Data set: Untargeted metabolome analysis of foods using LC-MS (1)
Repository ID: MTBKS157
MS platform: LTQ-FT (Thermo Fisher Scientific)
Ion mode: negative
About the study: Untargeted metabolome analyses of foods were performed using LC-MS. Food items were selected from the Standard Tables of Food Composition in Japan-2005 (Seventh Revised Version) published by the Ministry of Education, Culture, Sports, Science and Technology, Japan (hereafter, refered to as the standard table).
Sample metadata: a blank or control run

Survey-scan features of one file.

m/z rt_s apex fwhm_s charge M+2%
340.239 5186 7.9e2 24 - -
357.210 5186 6.2e2 157 - -
690.523 5189 1.8e3 44 - -
394.594 5189 1.1e3 30 - -
424.946 5189 9.9e2 34 - -
358.250 5189 8.7e2 27 - -
408.269 5189 6.9e2 57 - -
241.181 5193 8.2e2 40 - -
613.781 5196 1.9e3 51 - -
394.576 5196 1.2e3 64 - -
502.190 5196 6.8e2 20 - -
345.228 5200 5.5e2 98 - -
613.765 5203 9.3e2 27 - -
329.233 5203 7.7e2 78 - -
479.851 5207 5.5e2 20 - -
789.161 5210 1.2e3 17 - -
341.252 5210 8.9e2 40 - -
341.215 5210 6.6e2 37 - -
326.188 5210 6.4e2 156 - -
371.226 5213 1.3e3 97 - -
358.250 5213 9.3e2 44 - -
347.244 5213 5.5e2 91 - -
690.505 5217 2.0e3 44 - -
339.200 5217 1.6e3 47 - -
789.182 5220 1.3e3 17 - -
408.269 5220 7.8e2 27 - -
383.280 5220 7.1e2 48 - -
354.219 5220 6.5e2 17 - -
424.926 5223 9.3e2 48 - -
445.221 5223 5.8e2 198 - -
340.240 5227 8.5e2 70 - -
613.767 5230 1.6e3 14 - -
552.394 5230 1.1e3 37 - -
424.920 5230 8.7e2 50 - -
394.568 5230 8.4e2 17 - -
460.328 5230 6.4e2 20 - -
253.254 5230 6.1e2 141 - -
502.174 5230 5.5e2 41 - -
920.666 5240 8.1e2 61 - -
1104.788 5240 7.8e2 54 - -
251.071 5244 1.5e3 202 - -
1380.975 5247 1.0e3 47 - -
297.153 5247 9.5e2 47 - -
345.247 5247 7.5e2 40 - -
613.798 5250 1.9e3 40 - -
424.941 5250 1.0e3 37 - -
325.220 5250 7.3e2 71 - -
502.200 5250 6.7e2 27 - -
407.283 5250 5.4e2 24 - -
690.494 5254 1.6e3 30 - -
613.775 5254 1.4e3 14 - -
690.520 5257 1.8e3 40 - -
358.250 5257 7.3e2 47 - -
397.108 5257 6.4e2 47 - -
327.254 5260 1.3e3 27 - -
619.461 5260 6.0e2 57 - -
241.181 5260 5.6e2 50 - -
613.786 5267 1.9e3 44 - -
1104.789 5267 8.1e2 20 - -
750.993 5271 6.4e2 536 - -
690.503 5274 2.1e3 24 - -
613.780 5274 1.9e3 17 - -
789.145 5274 1.4e3 44 - -
552.403 5274 1.4e3 47 - -
424.930 5274 1.1e3 50 - -
394.576 5274 8.8e2 37 - -
460.337 5274 8.3e2 40 - -
920.664 5274 8.1e2 17 - -
502.185 5274 7.4e2 44 - -
314.242 5274 6.8e2 107 - -
285.029 5274 6.2e2 64 - -
371.226 5277 1.1e3 144 - -
408.268 5277 7.4e2 87 - -
442.974 5281 2.0e3 33 - -
690.485 5281 1.5e3 20 - -
789.124 5281 1.1e3 20 - -
331.249 5284 1.9e3 124 - -
613.821 5284 1.9e3 17 - -
552.439 5284 1.4e3 23 - -
259.192 5284 7.8e2 43 - -
462.980 5284 6.8e2 33 - -
273.207 5284 6.4e2 60 - -
526.976 5287 1.2e3 43 - -
502.193 5287 8.0e2 67 - -
312.172 5287 6.8e2 50 - -
479.853 5287 6.3e2 87 - -
327.218 5287 5.3e2 40 - -
613.797 5291 2.0e3 13 - -
789.165 5291 1.5e3 20 - -
315.254 5291 8.9e2 124 - -
424.948 5291 8.4e2 40 - -
394.594 5291 8.3e2 16 - -
920.688 5291 7.5e2 20 - -
1104.815 5291 6.8e2 30 - -
518.965 5291 6.6e2 443 - -
670.715 5291 5.4e2 436 - -
1109.891 5291 5.2e2 26 - -
480.708 5291 5.1e2 443 - -
552.423 5294 1.2e3 50 - -
424.943 5294 1.1e3 30 - -
394.588 5294 1.0e3 57 - -
394.574 5294 5.5e2 50 - -
611.955 5294 5.2e2 447 - -
197.191 5297 6.9e2 73 - -
358.250 5297 6.7e2 33 - -
341.252 5300 9.5e2 107 1 -
341.215 5300 6.5e2 81 - -
690.513 5304 2.0e3 50 - -
502.198 5304 7.0e2 20 - -
552.393 5307 1.4e3 20 - -
315.254 5307 1.1e3 17 - -
424.921 5307 1.0e3 20 - -
360.266 5307 5.4e2 40 - -
518.342 5307 5.3e2 447 - -
251.238 5307 5.3e2 77 - -
613.799 5310 1.7e3 13 - -
315.254 5317 1.0e3 58 - -
613.813 5317 9.6e2 20 - -
552.408 5320 1.3e3 23 - -
502.191 5320 7.5e2 20 - -
789.153 5324 1.5e3 34 - -
613.780 5324 1.5e3 24 - -
424.933 5324 9.3e2 20 - -
920.671 5324 8.0e2 40 - -
1104.795 5324 6.5e2 20 - -
339.200 5327 2.0e3 124 - -
343.267 5327 1.3e3 250 - -
253.254 5327 6.0e2 44 - -
439.219 5331 1.3e3 84 1 -
435.242 5331 6.1e2 194 - -
331.249 5334 1.9e3 14 1 -
613.797 5338 1.9e3 30 - -
425.240 5338 1.1e3 124 - -
424.938 5338 9.8e2 34 - -
340.239 5338 8.8e2 24 - -
325.220 5338 8.5e2 207 - -
460.345 5338 8.4e2 161 - -
354.219 5338 5.7e2 152 - -
837.218 5344 5.1e2 443 - -
1381.033 5348 1.1e3 27 - -
1104.833 5348 7.5e2 51 - -
483.724 5348 5.2e2 262 - -
690.531 5351 2.0e3 61 - -
613.808 5351 1.9e3 30 - -
789.176 5351 1.4e3 61 - -
552.429 5351 1.2e3 30 - -
297.153 5351 1.1e3 104 - -
394.595 5351 1.0e3 41 - -
424.947 5351 1.0e3 41 - -
460.358 5351 7.4e2 82 - -
424.951 5354 9.8e2 30 - -
502.209 5354 8.2e2 27 - -
690.548 5358 1.4e3 10 - -
613.823 5358 1.2e3 37 - -
408.269 5361 1.1e3 65 - -
341.252 5361 9.3e2 51 - -
552.437 5361 7.7e2 30 - -
745.544 5361 5.5e2 54 - -
518.715 5361 5.3e2 443 - -
789.193 5364 1.1e3 34 - -
357.210 5368 7.8e2 64 - -
394.601 5368 6.4e2 61 - -
285.029 5368 5.6e2 94 - -
312.172 5375 8.0e2 169 - -
789.143 5378 1.1e3 24 - -
552.404 5378 9.0e2 27 - -
394.577 5378 8.3e2 27 - -
295.228 5378 7.9e2 334 - -
1381.016 5385 9.4e2 20 - -
460.339 5385 5.7e2 27 - -
285.029 5389 7.2e2 34 - -
424.926 5389 5.9e2 17 - -
703.482 5389 5.3e2 58 - -
358.250 5392 7.0e2 85 - -
233.155 5395 5.2e2 34 - -
789.154 5399 1.5e3 34 - -
552.413 5399 1.3e3 52 - -
424.931 5399 1.1e3 48 - -
920.672 5399 8.3e2 31 - -
502.193 5399 7.8e2 24 - -
613.764 5399 5.6e2 27 - -
343.268 5402 1.5e3 48 - -
315.254 5402 9.2e2 65 - -
460.342 5402 7.9e2 24 - -
353.215 5405 2.0e3 96 - -
339.200 5405 1.9e3 48 - -
371.226 5405 1.1e3 82 - -
613.814 5405 9.8e2 27 - -
690.539 5405 9.5e2 24 - -
251.238 5405 9.2e2 92 - -
424.945 5409 1.0e3 35 - -
285.207 5409 6.5e2 51 - -
689.504 5409 5.8e2 51 - -
789.140 5412 1.3e3 11 - -
552.405 5412 1.2e3 11 - -
239.202 5412 6.4e2 41 - -
408.269 5416 9.4e2 52 - -
241.181 5416 6.1e2 75 - -
707.514 5416 5.2e2 62 - -
367.195 5423 5.8e2 28 - -
690.547 5426 1.5e3 24 - -
552.440 5426 9.3e2 17 - -
340.240 5430 8.7e2 102 - -
326.188 5430 7.2e2 161 - -
360.266 5430 5.6e2 21 - -
690.534 5433 1.7e3 17 - -
552.430 5433 1.2e3 24 - -
347.244 5433 9.9e2 58 - -
1381.014 5433 9.4e2 35 - -
424.948 5433 8.5e2 34 - -
920.693 5433 7.3e2 35 - -
197.191 5433 7.3e2 51 - -
502.211 5433 6.3e2 17 - -
211.207 5433 5.7e2 137 - -
613.796 5437 1.9e3 24 - -
269.212 5437 5.6e2 176 - -
596.334 5440 6.3e2 17 - -
339.200 5443 2.0e3 24 1 -
408.269 5443 9.6e2 38 - -
358.250 5443 8.9e2 82 - -
613.775 5447 1.7e3 24 - -
690.493 5447 1.6e3 31 - -
690.478 5447 9.4e2 17 - -
552.395 5447 9.2e2 27 - -
272.231 5447 6.0e2 109 - -
690.501 5450 1.7e3 34 - -
1380.963 5450 9.5e2 41 - -
424.930 5450 7.2e2 24 - -
424.923 5450 6.5e2 27 - -
460.339 5450 5.6e2 17 - -
255.197 5453 1.7e3 99 1 -
613.786 5453 1.6e3 24 - -
394.578 5453 7.6e2 20 - -
502.187 5453 6.7e2 37 - -
426.243 5453 5.4e2 41 - -
329.233 5457 1.2e3 217 - -
424.937 5457 9.7e2 24 - -
273.207 5457 7.9e2 89 - -
360.266 5457 7.8e2 24 - -
341.252 5460 1.3e3 89 1 -
552.416 5460 1.2e3 24 - -
920.679 5460 7.4e2 38 - -
454.274 5460 5.3e2 41 - -
442.974 5467 6.2e2 64 - -
552.423 5471 1.2e3 44 - -
315.254 5471 1.1e3 64 - -
424.943 5471 8.8e2 34 - -
460.353 5471 7.3e2 34 - -
1109.502 5471 5.7e2 24 - -
377.200 5471 5.4e2 27 - -
613.804 5474 1.8e3 48 - -
690.534 5474 1.6e3 17 - -
552.428 5474 1.1e3 47 - -
424.946 5474 1.0e3 37 - -
460.358 5474 6.3e2 41 - -
690.525 5477 1.9e3 24 - -
789.170 5477 1.3e3 34 - -
1381.020 5477 1.0e3 27 - -
394.591 5477 8.5e2 27 - -
920.696 5477 8.1e2 41 - -
502.205 5477 6.5e2 30 - -
426.243 5477 6.1e2 24 - -
690.498 5481 1.6e3 13 - -
1104.828 5484 7.8e2 27 - -
563.543 5484 5.2e2 440 - -
341.252 5491 1.6e3 34 - -
690.540 5491 1.6e3 24 - -
552.435 5491 1.2e3 17 - -
460.365 5491 7.1e2 27 - -
613.814 5498 1.6e3 20 - -
690.500 5501 1.6e3 24 - -
613.770 5501 5.3e2 44 - -
613.793 5504 1.5e3 20 - -
426.243 5504 8.6e2 86 - -
253.254 5504 6.6e2 259 - -
344.271 5504 5.7e2 99 - -
690.512 5508 1.6e3 30 - -
789.146 5508 1.3e3 24 - -
315.254 5508 1.2e3 17 - -
1380.986 5508 1.0e3 17 - -
408.269 5511 1.0e3 47 - -
285.244 5511 6.2e2 57 - -
211.207 5511 5.9e2 20 - -
394.581 5515 8.6e2 37 - -
331.249 5518 1.0e3 58 - -
649.089 5518 5.9e2 24 - -
690.526 5521 1.8e3 27 - -
552.420 5521 1.2e3 17 - -
789.171 5521 1.1e3 27 - -
502.204 5521 7.1e2 34 - -
613.783 5525 1.6e3 34 - -
690.498 5525 1.6e3 17 - -
424.932 5525 9.1e2 37 - -
343.268 5528 2.0e3 130 1 -
408.269 5528 1.0e3 58 - -
311.223 5531 1.5e3 276 - -
407.284 5531 8.9e2 185 - -
341.252 5531 7.3e2 55 - -
358.250 5535 7.8e2 55 - -
273.207 5539 1.7e3 65 1 -
613.834 5539 1.2e3 21 - -
445.221 5539 6.2e2 99 - -
690.540 5542 1.9e3 31 - -
613.811 5542 1.8e3 35 - -
789.184 5542 1.4e3 28 - -
312.172 5542 8.5e2 150 - -
211.207 5549 1.0e3 65 - -
329.234 5552 1.2e3 69 - -
331.249 5552 1.0e3 28 - -
619.498 5552 5.8e2 38 - -
371.226 5559 1.1e3 129 - -
394.584 5559 1.0e3 64 - -
340.240 5559 8.8e2 85 - -
690.518 5563 2.0e3 34 - -
613.793 5563 2.0e3 57 - -
789.160 5563 1.4e3 37 - -
552.417 5563 1.3e3 37 - -
424.936 5563 1.0e3 31 - -
460.348 5563 8.4e2 78 - -
1104.810 5563 7.8e2 45 - -
253.254 5566 6.4e2 30 - -
690.505 5570 9.3e2 17 - -
341.216 5570 6.8e2 221 - -
325.221 5570 5.6e2 207 - -
552.408 5570 5.4e2 33 - -
347.244 5573 7.8e2 88 - -
397.255 5573 7.3e2 159 - -
227.165 5573 6.3e2 61 - -
424.958 5579 1.0e3 27 - -
426.243 5579 7.1e2 98 - -
552.425 5583 1.5e3 27 - -
394.590 5583 1.2e3 37 - -
424.943 5583 1.2e3 47 - -
460.355 5583 8.4e2 23 - -
519.715 5583 7.8e2 443 - -
368.285 5583 5.2e2 40 - -
331.249 5586 1.3e3 33 1 -
520.466 5589 8.2e2 457 - -
492.970 5589 7.2e2 41 - -
789.167 5593 1.5e3 40 - -
576.973 5593 8.7e2 37 - -
502.205 5593 8.2e2 30 - -
517.968 5593 7.1e2 460 - -
340.239 5596 8.3e2 33 - -
359.262 5596 5.9e2 129 - -
331.249 5599 1.6e3 44 1 -
251.238 5603 1.5e3 106 - -
312.172 5606 8.3e2 37 - -
920.728 5606 7.0e2 17 - -
460.361 5606 6.8e2 76 - -
649.089 5610 1.2e3 24 1 70
789.199 5610 1.2e3 31 - -
1104.851 5610 7.0e2 21 - -
424.960 5610 6.4e2 21 - -
394.606 5610 6.1e2 21 - -
573.324 5610 5.4e2 86 - -
676.108 5613 8.2e2 24 1 -
373.045 5613 7.6e2 21 - -
920.711 5613 6.1e2 41 - -
344.271 5613 5.5e2 28 - -
424.939 5620 9.8e2 24 - -
502.197 5620 7.8e2 48 - -
355.195 5620 5.4e2 58 - -
358.250 5627 7.8e2 92 - -
344.271 5627 5.4e2 17 - -
690.512 5630 1.8e3 21 - -
784.449 5630 9.6e2 14 - -
805.509 5630 6.3e2 34 - -
855.493 5630 5.5e2 17 - -
532.131 5634 8.2e2 31 - -
394.595 5634 8.1e2 86 - -
620.181 5634 7.2e2 21 - -
502.212 5634 7.1e2 112 - -
524.193 5634 6.0e2 21 - -
613.820 5637 1.6e3 17 - -
480.173 5637 5.4e2 218 - -
225.222 5637 5.3e2 157 - -
613.830 5641 1.7e3 24 - -
789.203 5641 1.2e3 20 - -
552.446 5641 1.1e3 14 - -
329.234 5644 1.9e3 119 - -
249.150 5644 5.7e2 21 - -
552.420 5647 1.2e3 51 - -
424.942 5647 8.2e2 31 - -
325.257 5647 6.6e2 153 - -
460.353 5647 6.2e2 31 - -
355.231 5647 5.5e2 38 - -
502.203 5647 5.3e2 31 - -
690.526 5651 1.8e3 17 - -
613.805 5651 1.7e3 34 - -
394.589 5651 8.6e2 58 - -
552.430 5654 1.2e3 41 - -
368.290 5654 5.1e2 76 - -
789.182 5658 1.4e3 21 - -
521.219 5658 6.3e2 54 - -
344.271 5658 5.3e2 24 - -
315.254 5661 1.7e3 89 - -
545.970 5661 8.4e2 78 - -
475.232 5661 5.6e2 106 - -
253.217 5665 6.8e2 34 - -
